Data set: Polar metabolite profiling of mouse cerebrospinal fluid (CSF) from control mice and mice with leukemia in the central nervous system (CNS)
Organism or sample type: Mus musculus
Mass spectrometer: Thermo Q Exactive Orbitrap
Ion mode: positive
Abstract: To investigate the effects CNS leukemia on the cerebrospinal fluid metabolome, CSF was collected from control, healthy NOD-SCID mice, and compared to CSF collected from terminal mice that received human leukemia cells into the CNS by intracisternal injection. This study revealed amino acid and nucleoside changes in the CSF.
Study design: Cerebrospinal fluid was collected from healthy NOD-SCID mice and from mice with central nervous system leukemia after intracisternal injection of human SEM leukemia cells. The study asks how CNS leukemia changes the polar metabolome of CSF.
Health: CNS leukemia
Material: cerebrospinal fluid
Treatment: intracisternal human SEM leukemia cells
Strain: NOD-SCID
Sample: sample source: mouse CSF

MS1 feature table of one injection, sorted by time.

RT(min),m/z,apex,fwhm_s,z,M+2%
12.75,229.081,2.0e5,16,-,-
12.75,217.081,1.8e5,21,-,-
12.75,187.107,1.6e5,19,-,-
12.75,157.097,1.6e5,42,-,-
12.75,213.123,1.4e5,198,-,-
12.75,221.111,1.4e5,63,-,-
12.75,194.092,1.4e5,217,-,-
12.75,279.118,1.3e5,37,-,-
12.75,267.117,1.3e5,34,-,-
12.77,74.098,3.2e5,44,-,-
12.77,106.086,1.3e5,282,-,-
12.86,74.094,2.9e5,97,-,-
12.86,140.082,1.3e5,164,-,-
12.88,361.037,1.9e5,15,-,-
12.88,118.122,1.7e5,343,-,-
12.91,339.055,6.8e5,13,-,-
12.91,364.123,1.9e5,21,-,-
12.94,147.076,1.3e6,29,-,-
12.94,384.112,7.3e5,13,1,-
12.94,228.105,1.8e5,118,-,-
12.94,309.128,1.6e5,65,-,-
12.94,453.086,1.5e5,15,-,-
12.94,399.123,1.4e5,27,-,-
12.96,330.081,4.7e5,18,-,-
12.96,322.112,2.3e5,15,-,-
12.96,277.055,2.2e5,11,-,-
12.96,456.097,1.5e5,16,-,-
12.99,318.081,7.4e5,11,1,-
12.99,177.087,1.5e5,44,-,-
12.99,420.112,1.3e5,21,-,-
13.02,207.076,1.8e5,113,-,-
13.02,223.019,1.5e5,16,-,-
13.04,186.022,2.6e5,13,-,-
13.04,260.171,1.9e5,19,-,-
13.07,74.099,2.5e5,15,-,-
13.07,204.032,2.3e5,15,-,-
13.13,278.086,2.8e5,15,-,-
13.13,262.138,1.9e5,37,-,-
13.13,313.033,1.2e5,13,-,-
13.15,189.087,9.7e5,36,1,-
13.15,392.286,4.2e5,475,-,-
13.15,408.112,3.7e5,13,-,-
13.15,363.055,2.8e5,13,-,-
13.18,136.100,1.3e5,19,-,-
13.18,86.096,1.2e5,193,-,-
13.18,380.081,1.2e5,16,-,-
13.21,163.071,1.5e6,60,1,-
13.21,90.094,1.8e5,19,-,-
13.23,84.081,6.3e5,19,-,-
13.23,116.107,5.7e5,357,-,-
13.23,270.147,5.6e5,23,-,-
13.23,154.123,3.1e5,19,-,-
13.23,186.123,2.3e5,342,-,-
13.23,191.102,1.5e5,28,-,-
13.23,82.014,1.4e5,274,-,-
13.23,474.086,1.4e5,36,-,-
13.26,247.184,9.3e5,19,-,-
13.26,129.102,5.4e5,19,-,-
13.26,257.153,2.1e5,252,-,-
13.34,309.044,1.5e5,26,-,-
13.37,128.070,5.0e5,78,-,-
13.37,191.164,2.4e5,345,-,-
13.40,366.066,3.5e5,18,-,-
13.42,413.154,4.8e5,11,1,-
13.42,339.055,2.7e5,23,-,-
13.42,385.123,1.5e5,13,-,-
13.45,361.037,1.4e5,21,-,-
13.48,356.081,1.7e5,24,-,-
13.50,145.170,4.9e5,332,-,-
13.58,135.101,9.6e5,389,-,-
13.58,175.110,2.6e5,10,-,-
13.58,431.383,2.6e5,273,-,-
13.58,138.105,2.1e5,10,-,-
13.58,260.123,1.8e5,34,-,-
13.58,124.112,1.6e5,305,-,-
13.61,149.023,4.6e5,483,-,-
13.61,407.092,2.3e5,15,-,-
13.64,175.125,3.1e5,13,-,-
13.64,167.103,2.3e5,23,-,-
13.67,184.130,5.2e5,21,-,-
13.67,158.092,4.2e5,26,-,-
13.67,175.126,3.7e5,19,-,-
13.67,130.097,3.1e5,23,-,-
13.67,185.135,2.9e5,19,-,-
13.67,185.134,2.4e5,19,-,-
13.67,175.129,1.6e5,21,-,-
13.67,207.109,1.4e5,19,-,-
13.69,322.076,9.4e5,15,1,-
13.69,367.133,4.1e5,13,-,-
13.69,138.105,2.9e5,15,-,-
13.69,122.084,2.8e5,21,-,-
13.69,70.065,2.4e5,102,-,-
13.69,197.100,2.2e5,21,-,-
13.69,248.123,1.3e5,70,-,-
13.69,185.116,1.2e5,19,-,-
13.72,184.124,1.9e6,19,-,-
13.72,176.116,6.6e5,19,-,-
13.72,175.111,3.6e5,16,-,-
13.72,344.058,2.5e5,13,-,-
13.72,175.108,1.6e5,18,-,-
13.72,304.065,1.2e5,15,-,-
13.75,126.055,1.4e6,201,-,-
13.75,116.070,3.5e5,28,-,-
13.75,175.112,2.6e5,11,-,-
13.75,185.120,2.5e5,15,-,-
13.75,243.097,2.2e5,53,-,-
13.77,187.131,1.8e5,18,-,-
13.77,212.084,1.5e5,71,-,-
13.80,72.081,1.5e6,483,-,-
13.80,186.196,6.1e5,389,1,-
13.80,185.184,2.3e5,291,-,-
13.80,214.098,1.9e5,327,-,-
13.80,429.278,1.5e5,268,-,-
13.83,159.168,1.4e5,274,-,-
13.88,132.076,8.7e5,16,-,-
13.88,231.097,4.3e5,28,-,-
13.88,117.138,3.6e5,292,-,-
13.88,923.524,2.2e5,15,-,-
13.88,260.171,1.3e5,31,-,-
13.88,305.133,1.2e5,32,-,-
13.91,187.180,1.8e5,322,-,-
13.91,279.158,1.5e5,287,-,-
13.94,109.101,1.4e5,248,-,-
13.94,923.593,1.3e5,10,-,-
14.07,189.134,3.3e5,23,-,-
14.07,279.118,1.7e5,36,-,-
14.07,247.092,1.5e5,36,-,-
14.10,923.323,1.3e5,18,-,-
14.23,284.196,1.6e6,313,-,-
14.23,172.116,3.0e5,391,-,-
14.23,317.060,1.4e5,11,-,-
14.29,342.138,2.9e5,11,-,-
14.31,141.113,1.4e5,247,-,-
14.34,205.081,7.0e5,26,-,-
14.42,158.165,1.2e6,292,-,-
14.42,157.133,9.9e5,386,-,-
14.42,193.133,1.3e5,276,-,-
14.45,74.098,4.2e5,15,-,-
14.48,286.116,1.7e5,240,-,-
14.61,171.149,4.2e5,365,-,-
14.61,207.057,1.2e5,281,-,-
14.64,221.113,2.4e5,39,-,-
14.67,132.102,3.8e5,346,-,-
14.67,199.180,2.0e5,272,-,-
14.69,132.076,8.4e5,21,-,-
14.69,249.107,5.5e5,13,-,-
14.69,231.097,4.1e5,26,-,-
14.83,119.081,7.2e5,58,-,-
14.83,96.081,4.6e5,405,-,-
14.86,159.149,1.6e6,354,-,-
14.86,290.268,1.6e5,234,-,-
14.88,87.091,1.4e6,339,-,-
14.88,436.341,5.1e5,321,-,-
14.91,428.274,5.7e5,317,-,-
14.94,172.133,1.1e6,343,-,-
15.02,173.136,1.3e5,276,-,-
15.07,285.199,2.3e5,309,-,-
15.10,132.076,8.6e5,6,-,-
15.10,249.107,5.1e5,6,-,-
15.10,231.097,4.1e5,8,-,-
15.10,263.123,2.8e5,6,-,-
15.10,305.133,1.8e5,6,-,-
15.10,269.112,1.7e5,5,-,-
15.10,440.942,1.5e5,8,-,-
15.13,358.232,1.5e5,268,-,-
15.21,217.190,3.0e5,250,-,-
15.23,122.081,2.5e6,201,1,-
15.23,207.097,1.2e6,29,1,-
15.23,189.087,4.9e5,37,-,-
15.23,228.195,4.8e5,472,-,-
15.23,190.049,1.5e5,182,-,-
15.26,132.076,6.7e5,8,-,-
15.32,207.076,1.3e5,15,-,-
15.34,257.932,2.4e5,26,-,-
15.48,102.055,1.6e6,60,-,-
15.48,132.076,8.4e5,11,-,-
15.51,87.092,1.3e6,44,-,-
15.51,240.142,1.5e5,284,-,-
15.53,207.076,1.3e5,62,-,-
15.56,146.092,2.7e5,44,-,-
15.56,277.198,1.2e5,261,-,-
15.59,206.113,2.0e6,28,1,-
15.59,74.094,2.0e5,26,-,-
15.59,128.082,1.4e5,63,-,-
15.67,313.175,1.5e5,253,-,-
15.67,212.086,1.2e5,156,-,-
15.70,194.084,7.5e5,321,-,-
15.70,117.066,3.2e5,52,-,-
15.72,120.065,9.0e5,21,-,-
15.72,136.062,2.7e5,260,-,-
15.72,241.154,2.4e5,297,-,-
15.72,212.105,1.6e5,214,-,-
15.75,236.123,8.5e5,34,1,-
15.75,144.076,5.1e5,46,-,-
15.75,339.263,3.7e5,214,-,-
15.75,126.066,3.5e5,46,-,-
15.75,273.253,1.8e5,295,-,-
15.75,437.344,1.7e5,227,-,-
15.78,162.087,1.1e6,46,-,-
15.78,155.106,1.8e5,324,-,-
